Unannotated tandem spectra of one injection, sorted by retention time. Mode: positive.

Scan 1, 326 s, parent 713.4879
# mz  height
702.378  50
689.314  54
625.835  55
606.057  49
523.043  55
512.295  51
479.104  52
451.232  55
449.168  50
444.213  49
436.834  55
417.229  62
403.224  62
399.119  55
385.186  52
382.215  61
361.240  49
360.163  52
337.233  56
336.250  100
329.130  57
326.180  70
325.171  52
324.159  57
317.133  49
301.146  55
265.198  52
239.141  49
225.133  55
206.113  56
185.138  60
178.120  63
137.059  56
125.095  49
107.084  60
105.070  67

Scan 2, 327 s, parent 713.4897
# mz  height
711.436  62
709.496  81
656.849  46
656.319  45
646.401  48
589.327  47
587.194  45
576.883  48
506.278  46
447.253  50
429.223  49
411.768  53
407.110  48
403.241  59
399.135  67
391.200  63
387.118  47
386.148  55
375.200  56
371.232  46
367.931  46
363.212  73
336.248  100
319.244  46
318.240  79
314.190  53
313.178  85
291.190  87
272.135  46
261.079  50
246.046  47
205.194  46
181.118  46
166.101  49
155.093  46
149.100  56

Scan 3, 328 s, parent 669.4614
# mz  height
666.461  22
665.446  27
663.977  22
655.198  27
618.974  20
555.956  22
533.300  24
507.326  18
471.252  19
467.300  22
462.708  21
449.513  21
433.181  19
401.224  36
393.285  21
375.199  18
373.106  22
365.713  18
337.116  19
336.256  25
317.154  23
313.172  72
293.168  19
292.202  20
291.193  100
287.158  18
246.102  20
243.135  19
233.102  21
217.129  23
193.081  22
185.089  24
176.028  19
171.064  18
166.170  28
132.085  21

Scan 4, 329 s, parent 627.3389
# mz  height
625.392  100
547.007  4
523.278  6
523.242  5
437.217  10
403.224  4
361.176  4
359.216  10
337.165  8
336.244  4
323.144  16
317.158  4
314.188  4
313.126  5
310.264  4
309.129  11
291.194  7
240.130  4
237.108  5
227.091  7
209.080  7
133.063  4

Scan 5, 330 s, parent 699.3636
# mz  height
697.241  57
666.148  31
645.258  31
595.258  37
551.367  32
510.243  39
429.264  43
426.272  37
423.203  64
415.246  36
413.227  42
409.181  100
403.188  34
399.162  68
395.166  33
389.145  35
387.192  31
386.226  32
381.151  45
336.267  35
327.141  38
324.059  31
323.200  55
323.143  57
310.131  52
299.113  65
295.113  36
287.201  32
279.198  37
270.127  32
243.139  37
213.077  35
209.079  88
195.066  31
174.062  40
115.037  30

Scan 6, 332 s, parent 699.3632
# mz  height
684.448  22
595.272  22
585.253  15
510.254  21
509.234  20
486.765  18
485.193  21
481.205  17
448.257  19
423.198  19
422.233  15
410.288  15
410.194  18
409.185  22
399.163  43
395.170  19
381.153  16
376.307  15
369.184  16
368.194  15
325.151  15
323.147  100
313.244  16
313.124  33
309.126  32
299.109  34
295.116  39
279.195  15
273.114  16
266.080  15
237.107  30
227.088  24
223.091  22
213.073  27
209.077  34
139.117  15

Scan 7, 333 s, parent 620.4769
# mz  height
618.454  19
616.284  19
604.419  44
603.406  100
599.783  20
576.089  21
558.229  17
535.798  18
530.194  23
521.147  21
515.350  18
513.265  23
476.733  18
456.684  17
435.728  22
384.094  17
379.161  18
375.194  23
373.167  20
362.217  18
349.165  18
319.149  20
314.185  17
310.198  19
301.178  32
277.209  29
265.169  20
243.125  18
233.193  40
201.067  18
163.111  26
160.124  25
133.082  48
124.986  18
119.083  17
89.930  19

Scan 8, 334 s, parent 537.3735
# mz  height
528.501  11
519.014  11
511.314  10
507.496  10
426.219  18
425.211  10
417.132  10
410.191  14
391.200  10
378.181  10
343.193  11
334.196  11
332.162  10
289.144  10
287.143  13
281.140  10
280.199  10
279.193  100
274.137  12
259.121  13
235.133  11
230.116  10
218.074  12
217.120  12
215.094  13
209.077  11
203.079  10
187.084  10
185.078  10
182.086  15
177.089  10
171.080  10
162.104  10
142.056  10
139.035  11
71.911  10

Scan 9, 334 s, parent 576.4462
# mz  height
562.417  25
560.391  30
559.381  100
549.174  17
545.277  22
503.510  16
463.171  21
447.260  61
432.995  19
427.312  18
377.179  17
347.167  20
342.762  17
319.224  38
315.123  17
305.241  16
301.174  43
288.072  17
279.195  32
278.226  19
261.221  18
259.134  21
257.040  18
234.185  16
215.064  16
200.107  22
199.094  18
178.096  17
177.115  17
165.128  18
165.092  51
155.070  19
134.135  19
133.088  40
121.062  25
94.072  20

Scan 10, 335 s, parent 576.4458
# mz  height
573.426  19
573.377  29
561.389  22
560.388  32
559.384  100
558.878  22
520.016  21
517.442  20
506.663  19
504.211  22
477.193  22
463.201  19
462.122  20
453.323  21
447.257  29
399.075  20
369.153  18
321.243  21
311.172  25
302.193  23
301.172  29
269.238  20
263.218  20
259.118  37
258.104  23
233.191  48
232.088  19
196.110  19
189.134  23
177.115  25
171.058  22
165.089  19
142.147  22
131.085  20
119.084  20
57.026  21

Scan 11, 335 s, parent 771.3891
# mz  height
768.465  30
753.354  29
731.349  27
717.541  33
667.288  100
657.279  26
642.450  32
581.251  38
495.222  56
485.190  82
479.258  28
471.176  36
467.191  28
409.174  62
399.157  42
395.161  41
390.284  29
387.161  31
386.206  31
385.146  56
382.271  28
381.154  60
380.933  27
323.147  48
313.127  59
309.131  51
301.171  35
299.112  36
296.108  36
295.114  58
289.137  25
281.096  46
241.034  28
237.110  28
223.096  86
196.074  30

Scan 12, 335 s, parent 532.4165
# mz  height
521.151  24
516.356  80
515.800  26
515.357  100
514.981  29
514.351  30
512.281  26
479.827  27
454.272  27
404.240  28
403.229  37
374.256  24
313.212  28
309.077  23
283.209  25
279.191  36
278.220  24
260.179  35
257.206  25
253.147  24
240.139  30
233.217  26
233.190  61
221.138  24
219.098  24
218.127  24
216.148  24
209.120  28
185.084  24
173.058  24
172.098  31
169.019  29
147.102  28
147.081  54
121.064  26
79.981  31

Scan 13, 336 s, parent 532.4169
# mz  height
517.361  14
516.357  30
515.355  100
514.356  14
496.368  12
496.335  16
494.291  13
473.206  16
459.200  11
439.173  12
427.332  11
419.455  11
404.238  15
403.233  46
394.153  15
373.709  11
357.069  11
332.234  11
322.241  11
311.185  11
306.239  11
299.193  13
281.126  11
271.156  12
236.131  11
234.192  14
233.186  29
211.087  11
199.097  10
177.112  24
171.108  10
151.070  11
134.086  16
133.086  15
122.036  10
121.059  11

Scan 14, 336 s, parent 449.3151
# mz  height
421.246  44
407.233  45
406.225  100
392.031  52
381.042  59
373.286  45
372.184  44
371.190  44
369.199  52
368.694  61
365.165  55
364.040  49
353.150  57
338.165  74
337.250  48
332.118  58
326.672  44
315.165  47
306.089  66
277.187  52
243.114  52
235.090  51
231.143  63
230.122  48
229.066  48
228.068  53
218.077  43
215.145  59
199.096  49
159.078  51
156.073  80
147.068  44
135.077  51
128.045  53
115.039  52
97.098  48

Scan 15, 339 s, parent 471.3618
# mz  height
469.331  11
469.291  10
433.317  9
429.263  9
403.250  9
391.211  14
386.248  11
365.192  8
360.210  33
359.207  100
351.134  8
341.212  11
330.205  8
322.246  9
321.240  21
315.180  19
286.062  8
278.218  13
277.219  24
271.158  17
253.172  9
253.141  18
232.176  8
231.176  8
221.139  10
218.162  9
209.120  16
193.120  8
177.113  10
165.092  34
159.119  15
149.066  10
145.106  8
133.087  15
121.068  9
101.008  9

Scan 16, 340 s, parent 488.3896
# mz  height
485.319  67
483.393  28
474.124  32
472.341  77
471.325  100
434.250  35
396.344  30
379.253  29
377.210  47
367.221  29
360.198  30
359.209  49
353.173  38
325.163  30
299.218  34
297.159  37
291.231  28
289.082  29
260.898  28
249.047  29
249.010  39
245.097  29
241.036  33
234.017  29
233.190  57
219.136  28
210.117  27
209.111  31
185.046  36
165.091  44
159.078  29
149.107  27
135.118  37
133.086  38
132.050  31
121.064  45

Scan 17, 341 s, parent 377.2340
# mz  height
375.236  60
361.254  67
359.215  48
343.225  47
315.208  51
304.182  62
299.190  50
299.159  48
291.197  53
285.224  92
279.159  80
269.198  48
263.132  100
257.237  49
228.115  66
223.112  47
220.123  58
218.179  78
217.157  50
215.145  53
207.050  47
207.007  53
194.127  48
189.131  59
176.152  47
173.141  48
163.073  70
147.083  74
143.082  49
142.999  59
136.875  57
135.081  48
117.069  51
107.082  48
105.071  47
100.131  74

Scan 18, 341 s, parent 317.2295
# mz  height
315.228  77
315.199  59
315.098  61
305.165  39
301.209  38
301.082  54
295.179  62
281.179  63
280.120  90
276.157  58
255.138  75
254.195  63
254.157  70
251.203  55
249.138  62
245.150  61
231.140  49
219.106  62
209.131  49
199.805  63
194.996  52
189.166  66
181.104  83
171.120  73
159.090  66
157.101  61
155.082  100
147.073  49
135.116  63
131.085  68

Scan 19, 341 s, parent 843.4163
# mz  height
807.999  25
753.112  34
739.306  25
654.281  34
653.283  42
643.246  47
568.251  31
567.242  51
557.218  65
545.164  25
518.038  27
481.203  100
472.183  31
471.188  65
453.291  26
453.169  51
443.210  34
410.238  25
404.010  27
396.289  36
395.166  51
386.151  40
385.144  58
368.145  41
367.138  73
361.235  52
337.173  26
312.187  27
311.129  26
309.133  29
299.108  63
281.100  61
255.107  28
226.906  28
200.976  28
195.060  41

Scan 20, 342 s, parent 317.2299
# mz  height
315.313  42
315.191  100
315.105  43
305.181  49
303.192  41
301.680  45
301.212  88
299.202  40
295.166  44
290.023  42
289.217  43
285.234  46
281.249  45
281.199  39
280.262  43
280.123  73
279.144  42
276.166  62
273.136  39
273.047  39
271.120  40
267.118  47
266.150  49
239.174  45
215.150  40
207.216  41
201.129  44
199.144  48
195.110  43
173.094  45
161.101  42
160.118  40
159.117  85
151.116  43
149.131  44
123.889  46

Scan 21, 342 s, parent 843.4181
# mz  height
815.314  16
739.319  34
729.295  29
679.249  16
654.277  26
653.280  48
645.273  15
643.258  45
610.151  20
598.188  15
578.539  14
567.246  69
557.225  22
540.278  15
539.201  36
482.208  33
481.205  93
472.187  37
471.177  62
453.174  29
421.146  16
396.170  39
395.166  100
386.144  28
385.145  68
369.139  14
367.134  74
324.101  15
310.132  15
309.128  26
299.106  34
281.099  56
224.103  21
223.096  33
213.073  30
195.064  24

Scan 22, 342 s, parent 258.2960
# mz  height
256.787  65
256.303  87
256.258  100
256.163  68
240.267  87
236.945  80
229.156  88
223.058  70
218.105  68
217.134  65
216.109  72
212.082  73
208.099  77
205.124  63
200.117  68
195.085  92
191.213  67
191.186  80
187.149  72
185.053  80
179.964  77
174.100  72
165.163  88
157.016  62
154.058  67
153.022  68
149.138  85
149.082  93
147.078  67
141.071  73
135.037  85
122.060  93
113.098  87
107.088  75
102.014  77
91.054  82

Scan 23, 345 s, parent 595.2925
# mz  height
593.190  100
592.345  44
592.114  46
579.012  52
575.193  45
574.258  42
558.263  47
554.218  41
534.096  47
522.120  43
513.314  46
501.660  52
499.198  55
497.483  41
467.107  47
421.231  40
394.665  59
381.156  47
376.115  54
371.148  41
343.217  45
337.219  47
331.156  56
329.207  76
321.244  47
294.202  40
273.142  39
264.124  40
245.155  55
243.181  42
235.095  43
185.806  51
185.123  44
147.043  48
133.104  42
108.068  45

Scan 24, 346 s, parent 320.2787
# mz  height
318.214  100
309.166  19
308.914  22
306.687  20
305.210  18
305.166  18
301.210  37
297.079  19
291.270  18
291.206  19
291.151  19
287.233  19
280.178  20
272.997  20
266.279  23
264.131  19
263.100  18
243.100  19
242.077  19
228.033  21
221.225  19
201.136  21
199.149  19
191.012  20
189.891  19
185.134  19
175.168  19
173.132  19
162.972  26
161.101  20
160.130  19
135.079  19
133.103  27
129.071  22
122.103  21
109.100  18

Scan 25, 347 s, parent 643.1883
# mz  height
640.198  36
640.138  44
612.762  31
578.983  24
574.729  24
547.287  23
518.217  26
505.307  27
495.240  23
441.171  23
421.296  30
379.650  23
371.161  23
363.243  39
361.233  100
359.093  27
352.218  26
349.199  23
343.238  32
337.208  23
321.252  24
320.259  31
309.176  27
306.213  25
298.281  24
293.216  26
291.193  41
263.184  27
258.185  26
250.046  23
187.116  23
177.103  26
173.140  29
149.092  23
147.048  28
140.851  27

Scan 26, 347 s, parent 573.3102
# mz  height
558.295  7
556.264  28
555.257  100
549.263  8
537.361  8
528.496  7
491.201  8
487.194  10
471.195  8
470.187  41
469.185  53
428.210  8
384.110  21
383.113  83
325.170  8
322.177  30
321.167  67
313.252  8
303.155  10
297.038  20
269.164  9
254.112  9
253.107  21
236.096  10
235.134  8
235.095  43
235.064  10
231.072  8
218.089  14
217.086  44
192.152  8
185.042  10
167.037  11
149.023  56
137.093  8
109.063  8

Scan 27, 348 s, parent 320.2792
# mz  height
318.242  46
318.212  100
317.208  34
309.169  34
305.885  33
305.249  50
304.259  41
301.218  36
300.174  36
291.695  41
287.209  34
285.149  40
279.050  39
256.143  42
256.076  39
251.211  37
251.126  35
247.131  32
245.161  42
243.181  46
227.187  33
217.864  35
217.043  36
213.164  36
191.028  41
180.982  35
172.113  33
162.983  38
155.062  37
149.136  41
149.094  32
146.111  33
143.153  37
123.117  36
121.100  37
109.064  36

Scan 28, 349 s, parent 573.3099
# mz  height
571.152  5
559.387  4
558.273  5
557.264  12
556.262  39
555.258  100
531.317  5
488.198  8
487.198  14
471.195  5
470.190  28
469.186  59
437.201  4
401.124  4
384.120  10
383.111  39
367.173  4
323.177  4
322.174  13
321.170  54
297.039  9
253.110  5
235.097  40
217.084  9
167.035  12
149.023  37
126.834  5

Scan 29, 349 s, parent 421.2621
# mz  height
419.334  37
419.273  100
412.217  57
400.170  45
391.020  48
390.745  41
388.173  42
381.070  37
375.667  38
355.212  42
347.220  37
342.664  49
321.141  80
319.228  40
319.196  51
316.136  38
315.195  38
299.202  70
281.147  86
257.077  42
254.147  44
244.147  47
239.179  40
222.102  44
212.061  39
211.112  42
189.094  54
173.009  48
163.013  41
152.120  41
139.069  37
135.048  40
134.102  48
116.887  39
107.085  41
97.000  44

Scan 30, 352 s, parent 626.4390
# mz  height
624.397  52
624.258  51
623.346  51
623.176  55
613.181  49
608.376  48
582.997  52
581.288  53
579.122  60
536.163  47
525.294  45
502.230  53
475.127  57
437.192  52
430.672  68
426.721  45
420.896  57
365.083  55
354.046  52
341.215  50
329.141  51
320.260  89
307.227  47
306.157  55
303.160  50
303.125  45
302.184  100
300.098  55
268.162  48
265.134  45
260.091  45
228.075  48
217.928  59
193.049  59
153.093  59
132.856  49

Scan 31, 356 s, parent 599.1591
# mz  height
596.604  7
596.109  7
587.343  7
585.329  9
579.139  18
578.213  7
578.135  33
577.138  11
544.033  8
526.037  8
521.365  7
518.592  7
490.848  7
465.130  7
458.724  8
442.232  7
364.280  7
334.196  7
313.216  8
312.181  8
311.185  22
310.181  100
303.166  7
302.187  9
291.182  8
287.121  7
272.018  8
271.086  8
208.015  8
202.133  9
193.053  12
162.133  7
162.095  8
150.021  12
149.026  13
115.044  7

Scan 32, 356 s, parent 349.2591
# mz  height
347.225  18
347.064  12
341.202  11
335.102  14
335.061  78
329.047  11
326.054  100
325.038  11
319.039  12
317.190  20
317.048  61
313.045  16
310.181  10
308.045  52
295.037  21
286.034  18
274.023  10
273.029  14
265.033  12
264.014  10
259.869  15
256.028  10
235.164  11
226.033  11
223.025  11
217.024  12
213.027  11
212.023  11
208.032  14
199.014  33
190.009  80
179.143  11
176.999  26
167.997  39
153.998  11
134.018  11

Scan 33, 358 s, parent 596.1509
# mz  height
594.153  5
579.136  8
578.137  30
577.133  100
310.180  6
206.054  4
193.049  9
149.022  17

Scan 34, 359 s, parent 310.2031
# mz  height
308.148  70
296.263  86
273.138  85
253.212  71
232.120  75
230.975  63
229.164  78
217.191  78
211.112  85
201.133  54
195.115  98
189.127  78
183.947  66
165.074  100
157.101  80
147.082  83
105.937  71

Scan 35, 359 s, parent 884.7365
# mz  height
778.720  6
733.213  6
625.625  6
617.121  5
615.109  5
607.094  4
605.614  6
605.110  16
601.397  4
599.112  6
598.599  5
598.121  10
597.604  15
597.108  25
596.609  50
596.257  5
596.214  5
596.106  100
594.170  4
578.126  7
555.599  5
542.173  4
524.322  6
423.111  6
394.329  10
321.137  5
317.052  8
309.199  7
308.131  6
308.043  8
307.195  7
295.062  5
289.190  5
206.057  10
177.119  5
147.048  5

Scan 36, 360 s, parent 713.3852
# mz  height
711.280  32
637.091  37
609.286  42
599.112  35
577.138  38
524.250  31
509.228  36
499.212  25
481.192  24
437.204  62
430.916  25
429.285  24
423.199  100
413.176  40
399.164  48
396.192  27
395.164  36
361.240  25
350.196  24
337.164  63
323.144  25
320.254  74
313.127  34
310.132  29
309.134  35
308.033  31
307.077  23
296.709  24
295.112  44
251.122  23
223.095  38
209.080  51
193.121  23
180.079  29
127.038  25
119.990  32

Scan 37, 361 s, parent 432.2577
# mz  height
429.261  58
416.251  51
398.274  51
395.297  45
391.079  61
369.255  49
365.261  46
362.236  46
337.155  51
336.927  44
327.180  100
321.242  84
320.250  85
319.157  45
315.139  72
300.218  45
241.081  51
237.072  62
235.167  44
235.116  49
214.120  63
212.122  44
207.038  72
204.059  48
199.017  57
181.060  53
179.143  45
168.059  56
162.097  45
157.108  61
147.118  74
147.082  46
135.115  51
135.076  48
131.086  52
123.114  60

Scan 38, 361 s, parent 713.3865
# mz  height
652.211  42
609.287  43
600.118  40
584.275  42
524.264  42
521.156  63
509.233  54
499.216  70
434.243  50
428.222  46
423.200  86
414.215  39
413.180  92
409.179  65
400.688  41
399.162  93
395.175  76
394.656  40
359.247  39
357.202  43
337.159  81
325.976  39
324.145  50
323.149  92
314.128  50
313.120  81
309.130  86
295.114  47
287.196  45
245.133  43
237.107  65
227.090  57
223.094  92
209.075  100
163.158  40
121.102  45

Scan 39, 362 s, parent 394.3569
# mz  height
392.318  69
379.012  43
375.073  37
366.182  39
364.296  60
357.202  42
357.066  37
352.031  41
349.017  47
339.056  62
335.161  40
335.058  93
328.055  43
318.212  38
317.207  36
315.182  42
309.169  37
298.115  38
279.159  43
264.023  53
239.038  42
230.024  44
229.029  50
226.147  36
224.024  36
222.992  38
214.164  48
199.016  100
190.008  96
181.105  45
179.185  40
173.098  39
170.155  43
162.029  42
147.120  44
134.104  50

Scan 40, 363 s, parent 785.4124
# mz  height
783.404  39
777.209  36
682.326  35
681.310  37
597.280  32
596.281  34
595.271  57
585.248  33
512.993  36
509.238  62
499.220  48
495.216  76
494.761  33
485.189  43
481.204  47
467.188  45
425.217  34
421.189  33
413.175  44
409.184  76
399.160  54
395.162  50
381.154  58
361.242  35
323.162  32
314.143  45
313.124  43
309.130  79
296.122  41
295.112  95
288.935  33
213.071  100
209.077  53
193.149  34
188.157  39
149.091  32

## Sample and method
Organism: Cyanobacteria
MS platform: maXis
Preparation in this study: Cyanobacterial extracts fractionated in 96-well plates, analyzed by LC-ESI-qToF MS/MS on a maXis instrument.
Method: LC-ESI-qToF MS/MS, maXis
Title: Cyanobacteria
